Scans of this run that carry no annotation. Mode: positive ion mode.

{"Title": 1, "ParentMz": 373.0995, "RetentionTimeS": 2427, "data": {"357.0691": 0.41, "331.8402": 0.09, "283.0583": 0.26, "268.9984": 1.00, "268.0025": 0.30, "267.0013": 0.37, "252.9627": 0.49, "250.9908": 0.18, "179.0001": 0.13, "73.0505": 0.25}}

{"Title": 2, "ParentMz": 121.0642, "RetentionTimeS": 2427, "data": {"91.0584": 0.21, "79.9434": 1.00, "77.0420": 0.13, "77.0367": 0.39, "70.9418": 0.38, "69.9330": 0.19, "65.0381": 0.12, "56.9679": 0.34, "53.9426": 0.82, "51.0260": 0.11}}

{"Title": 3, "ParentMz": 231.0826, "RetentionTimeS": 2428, "data": {"156.8942": 0.56, "128.9504": 0.19, "127.8862": 0.47, "127.8646": 0.41, "112.8975": 0.56, "84.9620": 1.00, "72.9386": 0.45, "70.9626": 0.19, "56.9680": 0.38, "55.9397": 0.46}}

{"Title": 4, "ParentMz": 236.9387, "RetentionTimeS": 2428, "data": {"191.0209": 0.42, "177.9032": 0.45, "165.8983": 0.66, "150.9174": 0.32, "149.9118": 0.32, "133.9090": 0.46, "132.9044": 1.00, "98.9776": 0.19, "72.9396": 0.26, "55.9368": 0.17}}

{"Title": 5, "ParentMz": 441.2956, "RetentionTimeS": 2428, "data": {"84.9586": 1.00}}

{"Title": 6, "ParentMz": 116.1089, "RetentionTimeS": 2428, "data": {"97.9358": 0.15, "75.9219": 0.09, "75.0208": 0.09, "74.9340": 0.52, "71.9287": 0.29, "70.0659": 0.58, "59.0517": 0.08, "57.9361": 0.25, "57.0744": 0.16, "55.9381": 1.00}}

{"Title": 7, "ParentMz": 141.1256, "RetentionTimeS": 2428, "data": {"100.9327": 0.08, "99.9251": 0.10, "83.9301": 0.16, "72.9384": 0.43, "67.9369": 1.00, "56.9458": 0.34, "55.9480": 0.23, "55.9388": 0.24, "54.9420": 0.13, "51.9436": 0.15}}

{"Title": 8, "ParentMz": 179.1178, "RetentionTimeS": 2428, "data": {"179.1150": 1.00, "161.1056": 0.18, "136.0193": 0.17, "130.9075": 0.22, "121.0786": 0.21, "95.9982": 0.19, "80.0466": 0.17, "72.9385": 0.12, "71.0163": 0.08, "67.9385": 0.24}}

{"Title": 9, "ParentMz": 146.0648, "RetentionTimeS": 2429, "data": {"100.9310": 0.08, "89.9373": 0.12, "72.9385": 1.00, "71.9317": 0.10, "62.9837": 0.10, "60.9396": 0.17, "59.9324": 0.38, "57.9378": 0.29, "56.9460": 0.44, "55.9374": 0.45}}

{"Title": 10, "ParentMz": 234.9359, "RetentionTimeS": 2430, "data": {"180.8997": 1.00, "178.0759": 0.19, "148.9093": 0.57, "134.8909": 0.65, "130.9014": 0.50, "105.0281": 0.19, "100.9516": 0.14, "84.9553": 0.32, "77.0404": 0.20, "72.9400": 0.44}}

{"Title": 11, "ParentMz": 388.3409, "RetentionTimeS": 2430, "data": {"355.0716": 0.60, "281.0520": 0.13, "268.9857": 0.07, "266.9980": 1.00, "250.9663": 0.33, "248.9909": 0.06, "222.9340": 0.08, "207.0300": 0.08, "129.0534": 0.12, "73.0489": 0.18}}

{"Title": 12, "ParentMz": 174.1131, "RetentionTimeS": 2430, "data": {"87.0033": 0.21, "84.9580": 0.21, "74.9346": 1.00, "72.9384": 0.58, "71.9311": 0.61, "71.0637": 0.19, "70.9626": 0.19, "70.9415": 0.29, "68.9396": 0.37, "55.9383": 0.43}}

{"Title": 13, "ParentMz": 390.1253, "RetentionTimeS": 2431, "data": {"373.0944": 0.26, "357.0704": 1.00, "348.8008": 0.20, "283.0363": 0.08, "268.9967": 0.51, "267.0011": 0.30, "252.9599": 0.13, "251.9685": 0.10, "208.0321": 0.09, "73.0502": 0.18}}

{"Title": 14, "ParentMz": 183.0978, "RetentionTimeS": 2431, "data": {"141.9559": 0.07, "100.9304": 0.20, "97.9681": 0.39, "96.9364": 0.11, "77.0397": 0.07, "72.9386": 0.10, "67.9361": 0.05, "56.9444": 1.00, "55.9368": 0.27, "51.9418": 0.07}}

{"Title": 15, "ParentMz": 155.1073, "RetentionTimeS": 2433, "data": {"118.9164": 0.13, "84.9367": 0.17, "79.0566": 0.25, "72.9515": 0.21, "72.9383": 0.78, "68.9419": 0.14, "67.9364": 1.00, "55.9375": 0.40, "53.0398": 0.09, "51.9452": 0.19}}

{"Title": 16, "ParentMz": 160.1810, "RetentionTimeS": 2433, "data": {"113.9664": 0.10, "97.9675": 0.29, "87.9264": 0.12, "73.9395": 0.33, "72.9376": 0.86, "72.0826": 0.16, "71.9284": 0.16, "57.9473": 0.12, "56.9435": 1.00, "55.9359": 0.65}}

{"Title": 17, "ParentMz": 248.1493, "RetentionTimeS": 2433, "data": {"230.1338": 0.18, "206.9182": 0.28, "201.8862": 0.51, "188.9080": 1.00, "144.9143": 0.67, "127.8887": 0.89, "116.9326": 0.21, "116.0431": 0.20, "100.9266": 0.24, "84.9610": 0.56}}

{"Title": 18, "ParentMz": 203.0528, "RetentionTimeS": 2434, "data": {"112.9573": 0.22, "105.9328": 0.28, "100.9352": 0.20, "89.9348": 0.19, "84.9619": 0.57, "75.0271": 0.23, "72.9396": 1.00, "71.9286": 0.40, "56.9426": 0.29, "55.9370": 0.66}}

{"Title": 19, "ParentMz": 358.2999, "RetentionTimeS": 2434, "data": {"341.1060": 0.57, "341.0902": 1.00, "298.8335": 0.08, "265.0625": 0.10, "228.0945": 0.14, "172.8579": 0.16, "165.0707": 0.35, "153.0661": 0.15, "152.0551": 0.07, "100.9681": 0.12}}

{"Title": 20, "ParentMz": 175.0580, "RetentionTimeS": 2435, "data": {"133.9285": 0.38, "112.9572": 0.09, "98.9876": 0.09, "92.9007": 1.00, "72.9882": 0.09, "72.9381": 0.12, "70.9415": 0.18, "57.9356": 0.09, "56.9693": 0.16, "53.9427": 0.12}}

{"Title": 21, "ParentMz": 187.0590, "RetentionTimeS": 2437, "data": {"145.9318": 0.12, "128.9495": 0.20, "100.9561": 0.15, "100.9325": 0.48, "97.9696": 0.16, "72.9390": 0.97, "71.9305": 0.14, "59.9338": 0.14, "56.9451": 0.69, "55.9378": 1.00}}

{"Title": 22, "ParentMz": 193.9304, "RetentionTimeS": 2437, "data": {"175.9178": 0.06, "162.8989": 0.07, "152.9036": 0.19, "135.0442": 1.00, "134.8930": 0.40, "107.0500": 0.68, "79.0562": 0.08, "77.0404": 0.27, "72.9393": 0.12, "58.0680": 0.13}}

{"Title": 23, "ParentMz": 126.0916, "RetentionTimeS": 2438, "data": {"97.9351": 0.08, "97.9254": 0.05, "84.9599": 1.00, "81.9370": 0.12, "71.9538": 0.36, "69.9346": 0.05, "67.9363": 0.07, "57.9361": 0.04, "55.9609": 0.14, "55.9367": 0.20}}

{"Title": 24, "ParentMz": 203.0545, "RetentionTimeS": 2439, "data": {"131.0462": 0.28, "112.9520": 0.26, "101.9531": 0.24, "100.9348": 0.51, "89.9426": 0.25, "84.9597": 1.00, "72.9385": 0.95, "71.9316": 0.33, "56.9450": 0.42, "55.9369": 0.58}}

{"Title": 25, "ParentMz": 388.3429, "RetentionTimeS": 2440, "data": {"355.0714": 0.92, "281.0533": 0.20, "267.0002": 1.00, "265.0163": 0.08, "250.9663": 0.41, "248.9908": 0.13, "222.9371": 0.08, "129.0553": 0.15, "101.0596": 0.07, "73.0498": 0.30}}

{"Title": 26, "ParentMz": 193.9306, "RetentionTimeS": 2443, "data": {"180.9121": 0.20, "162.8956": 0.12, "152.9065": 0.18, "152.0654": 0.08, "135.0426": 1.00, "134.8946": 0.33, "107.0481": 0.87, "77.0400": 0.37, "72.9385": 0.08, "58.0700": 0.12}}

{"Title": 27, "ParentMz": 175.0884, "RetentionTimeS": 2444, "data": {"133.9238": 0.08, "92.9013": 1.00, "84.9561": 0.20, "72.9387": 0.40, "70.9420": 0.48, "60.9884": 0.17, "57.9388": 0.22, "56.9686": 0.27, "55.9362": 0.08, "53.9411": 0.21}}

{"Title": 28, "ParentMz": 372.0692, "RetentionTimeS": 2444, "data": {"356.0723": 0.62, "282.0512": 0.38, "268.0005": 1.00, "266.9992": 0.39, "266.0182": 0.26, "251.9695": 0.71, "250.9690": 0.17, "249.9891": 0.35, "129.0538": 0.09, "73.0491": 0.32}}

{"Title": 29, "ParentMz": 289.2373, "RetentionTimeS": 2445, "data": {"203.8761": 0.20, "201.8869": 1.00, "156.8870": 0.36, "155.9746": 0.17, "144.8645": 0.18, "143.8498": 0.14, "127.8856": 0.86, "84.9610": 0.88, "56.9682": 0.19, "55.9410": 0.18}}

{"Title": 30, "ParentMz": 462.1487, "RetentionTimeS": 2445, "data": {"429.0854": 0.13, "429.0746": 0.65, "374.8499": 0.25, "341.0156": 1.00, "318.8573": 0.23, "214.9181": 0.19, "147.0674": 0.26, "140.9138": 0.26, "73.0514": 0.41, "72.0820": 0.22}}

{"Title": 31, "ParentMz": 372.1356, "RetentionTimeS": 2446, "data": {"356.0690": 0.55, "282.0503": 0.22, "268.0000": 1.00, "266.9964": 0.50, "266.0203": 0.22, "251.9681": 0.47, "250.9709": 0.14, "249.9895": 0.26, "74.0496": 0.15, "73.0486": 0.41}}

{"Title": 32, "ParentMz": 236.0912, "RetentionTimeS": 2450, "data": {"194.9312": 0.41, "190.1671": 0.36, "181.9001": 0.35, "148.8976": 0.40, "144.8684": 0.53, "120.0834": 0.40, "100.9373": 0.51, "84.9612": 1.00, "72.9392": 0.65, "55.9353": 0.59}}

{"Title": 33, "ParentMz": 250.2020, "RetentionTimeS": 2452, "data": {"208.9133": 0.72, "190.9360": 0.38, "188.9027": 1.00, "162.9100": 0.72, "149.9062": 0.69, "144.9161": 0.77, "134.9110": 0.32, "132.9046": 0.87, "118.9155": 0.34, "72.9404": 0.32}}

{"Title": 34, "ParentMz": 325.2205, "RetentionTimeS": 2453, "data": {"280.1118": 0.26, "280.0818": 0.33, "202.0480": 0.33, "201.0474": 0.33, "186.9668": 0.21, "181.9585": 0.21, "172.8521": 0.36, "150.0268": 0.49, "149.0215": 1.00, "128.8695": 0.22}}

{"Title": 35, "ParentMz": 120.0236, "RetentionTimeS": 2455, "data": {"103.0567": 0.07, "92.0544": 0.09, "91.0551": 0.15, "78.9542": 0.10, "77.0407": 0.12, "72.9377": 0.17, "65.0412": 0.09, "60.9891": 1.00, "56.9440": 0.06, "55.9376": 0.28}}

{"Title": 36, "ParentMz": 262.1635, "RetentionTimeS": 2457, "data": {"246.1149": 0.41, "243.9712": 0.61, "202.8961": 0.49, "168.9572": 0.42, "126.9493": 1.00, "114.9484": 0.49, "100.9341": 0.77, "72.9386": 0.76, "56.9452": 0.41, "55.9363": 0.86}}

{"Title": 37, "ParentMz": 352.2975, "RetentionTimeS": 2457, "data": {"282.9225": 0.21, "282.1645": 1.00, "217.8474": 0.48, "212.0860": 0.24, "188.9124": 0.34, "172.8597": 0.22, "149.0225": 0.65, "82.9894": 0.56, "74.0981": 0.33, "72.9384": 0.21}}

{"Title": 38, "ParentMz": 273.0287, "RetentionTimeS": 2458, "data": {"255.1394": 0.45, "231.9057": 0.75, "156.8925": 0.62, "143.8614": 0.54, "140.9134": 0.67, "136.9284": 0.41, "125.9782": 0.39, "84.9592": 0.78, "72.9368": 0.78, "55.9379": 1.00}}

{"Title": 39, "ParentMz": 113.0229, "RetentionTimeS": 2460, "data": {"72.9386": 0.18, "71.9310": 1.00, "67.0546": 0.14, "56.9696": 0.07, "55.9371": 0.36}}

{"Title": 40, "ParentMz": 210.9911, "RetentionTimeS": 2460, "data": {"169.9069": 0.83, "164.9849": 0.25, "151.8922": 1.00, "128.9840": 0.25, "128.9463": 0.22, "84.9573": 0.33, "72.9402": 0.24, "71.9323": 0.32, "70.0657": 0.25, "56.9683": 0.42}}

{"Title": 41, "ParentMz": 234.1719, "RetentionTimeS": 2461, "data": {"217.1064": 0.65, "216.1236": 1.00, "192.9370": 0.57, "173.0773": 0.42, "155.0708": 0.54, "100.9325": 0.62, "84.9614": 0.90, "84.0805": 0.48, "72.9389": 0.39, "55.9361": 0.55}}

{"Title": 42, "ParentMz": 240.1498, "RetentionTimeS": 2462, "data": {"198.9685": 0.46, "180.9577": 0.46, "170.9763": 0.47, "152.9611": 1.00, "142.9804": 0.37, "134.8939": 0.38, "124.9689": 0.40, "82.9585": 0.48, "72.9383": 0.68, "70.9589": 0.37}}

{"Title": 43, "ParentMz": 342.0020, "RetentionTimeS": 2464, "data": {"342.0038": 0.56, "293.9843": 0.52, "268.8807": 0.50, "236.8516": 0.93, "215.9672": 1.00, "185.9580": 0.62, "180.9691": 0.81, "153.0679": 0.97, "127.0052": 0.98, "114.9459": 0.49}}

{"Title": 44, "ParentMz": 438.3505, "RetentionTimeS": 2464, "data": {"397.1990": 0.49, "379.0804": 0.26, "323.0300": 0.60, "310.1510": 1.00, "254.0988": 0.50, "248.9506": 0.28, "221.9650": 0.60, "149.0245": 0.30, "141.9613": 0.42, "113.9767": 0.40}}

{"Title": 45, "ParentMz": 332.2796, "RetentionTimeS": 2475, "data": {"281.0547": 0.80, "249.8292": 0.68, "218.8650": 0.98, "216.8724": 0.63, "204.8897": 0.75, "202.8918": 0.61, "172.8625": 1.00, "156.8872": 0.95, "143.8574": 0.68, "128.8702": 0.65}}

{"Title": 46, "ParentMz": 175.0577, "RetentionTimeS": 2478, "data": {"133.9254": 0.51, "129.0674": 0.30, "92.9008": 1.00, "84.9623": 0.49, "72.9393": 0.56, "71.9538": 0.35, "71.9303": 0.37, "70.9433": 0.71, "56.9678": 0.36, "53.9430": 0.74}}

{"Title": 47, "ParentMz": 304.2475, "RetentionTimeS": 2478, "data": {"262.8613": 0.11, "214.0327": 0.09, "174.8791": 0.12, "172.8607": 1.00, "144.8707": 0.12, "143.8594": 0.38, "128.8693": 0.25, "111.1188": 0.17, "72.9377": 0.09, "69.0725": 0.08}}

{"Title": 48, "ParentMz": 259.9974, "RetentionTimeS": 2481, "data": {"242.1434": 0.43, "200.8734": 0.28, "172.9784": 0.37, "172.8636": 1.00, "160.9510": 0.56, "136.9185": 0.68, "114.9480": 0.53, "72.9391": 0.71, "56.9684": 0.32, "55.9368": 0.57}}

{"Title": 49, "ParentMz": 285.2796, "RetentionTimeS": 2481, "data": {"243.9624": 0.64, "213.9495": 0.29, "200.9491": 0.79, "197.9535": 0.30, "186.9679": 0.31, "169.0108": 0.26, "167.9502": 0.29, "114.9512": 0.38, "70.9593": 0.33, "55.9379": 1.00}}

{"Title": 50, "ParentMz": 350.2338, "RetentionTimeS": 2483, "data": {"279.0871": 0.40, "262.8201": 0.30, "214.9213": 0.15, "190.9515": 0.26, "185.9584": 0.23, "164.9760": 0.21, "156.8883": 0.27, "143.8573": 0.17, "84.9582": 0.19, "72.0820": 1.00}}

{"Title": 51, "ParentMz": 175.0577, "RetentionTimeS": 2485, "data": {"120.9543": 0.32, "92.9023": 1.00, "84.9607": 0.47, "72.9381": 0.33, "71.9556": 0.28, "70.9439": 0.66, "69.9361": 0.26, "56.9695": 0.47, "55.9388": 0.31, "53.9419": 0.45}}

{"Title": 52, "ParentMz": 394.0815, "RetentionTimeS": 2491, "data": {"394.0860": 0.44, "312.1758": 0.52, "302.8228": 0.77, "266.1043": 0.48, "260.9360": 0.60, "160.9272": 0.38, "159.0227": 0.37, "152.9823": 0.37, "150.0277": 1.00, "149.0234": 1.00}}

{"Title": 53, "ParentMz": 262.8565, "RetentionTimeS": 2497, "data": {"244.9953": 0.66, "180.9789": 0.63, "180.9597": 0.63, "157.8932": 0.50, "157.0012": 0.61, "126.9486": 1.00, "98.9752": 0.77, "84.9597": 0.59, "72.9398": 0.63, "55.9371": 0.63}}

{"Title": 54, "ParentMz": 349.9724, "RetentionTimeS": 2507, "data": {"309.0529": 0.19, "279.0957": 0.18, "279.0804": 0.18, "198.9790": 0.20, "188.9038": 0.22, "185.8994": 0.24, "156.8910": 0.18, "84.9606": 0.23, "72.9391": 0.21, "72.0829": 1.00}}

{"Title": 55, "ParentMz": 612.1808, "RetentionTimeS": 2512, "data": {"612.1805": 1.00, "402.9817": 0.28, "357.0642": 0.89, "356.0652": 0.42, "355.0653": 0.53, "281.0507": 0.26, "268.9965": 0.35, "267.9988": 0.23, "266.9962": 0.28, "221.0811": 0.30}}

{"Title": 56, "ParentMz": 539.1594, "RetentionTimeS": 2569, "data": {"539.1580": 0.31, "522.1257": 0.62, "506.1074": 0.73, "329.9615": 0.45, "284.0565": 0.40, "283.0498": 1.00, "282.0471": 0.45, "281.0556": 0.62, "149.0596": 0.30, "148.0616": 0.34}}

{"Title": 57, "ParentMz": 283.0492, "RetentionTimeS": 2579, "data": {"267.0104": 0.49, "241.8809": 0.36, "213.8908": 0.48, "207.0355": 0.70, "200.8660": 0.53, "190.9981": 0.42, "172.8601": 1.00, "170.9899": 0.55, "113.9590": 0.35, "72.9398": 0.38}}

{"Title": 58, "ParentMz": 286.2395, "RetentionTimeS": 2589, "data": {"240.0019": 0.40, "226.8953": 0.88, "198.9060": 0.96, "180.9615": 0.39, "180.8990": 1.00, "170.8648": 0.46, "140.9239": 0.58, "101.9411": 0.42, "100.9332": 0.39, "72.9383": 0.55}}

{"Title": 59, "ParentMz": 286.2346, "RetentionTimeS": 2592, "data": {"251.2037": 0.36, "251.1158": 0.36, "239.9863": 0.62, "239.9667": 0.35, "237.1635": 0.44, "227.0332": 0.34, "195.9062": 0.48, "180.8964": 1.00, "67.0550": 0.37, "55.9387": 0.56}}

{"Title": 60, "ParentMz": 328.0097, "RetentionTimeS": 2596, "data": {"283.1685": 0.41, "229.0919": 0.41, "221.0873": 0.99, "216.0205": 0.71, "209.8703": 0.44, "207.0323": 0.87, "153.0649": 0.90, "152.0635": 0.52, "98.9823": 1.00, "51.0311": 0.35}}

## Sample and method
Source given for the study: vinegar
Instrument: Agilent 5977B,  TripleTOF5600
Material: commercial vinegar
Project: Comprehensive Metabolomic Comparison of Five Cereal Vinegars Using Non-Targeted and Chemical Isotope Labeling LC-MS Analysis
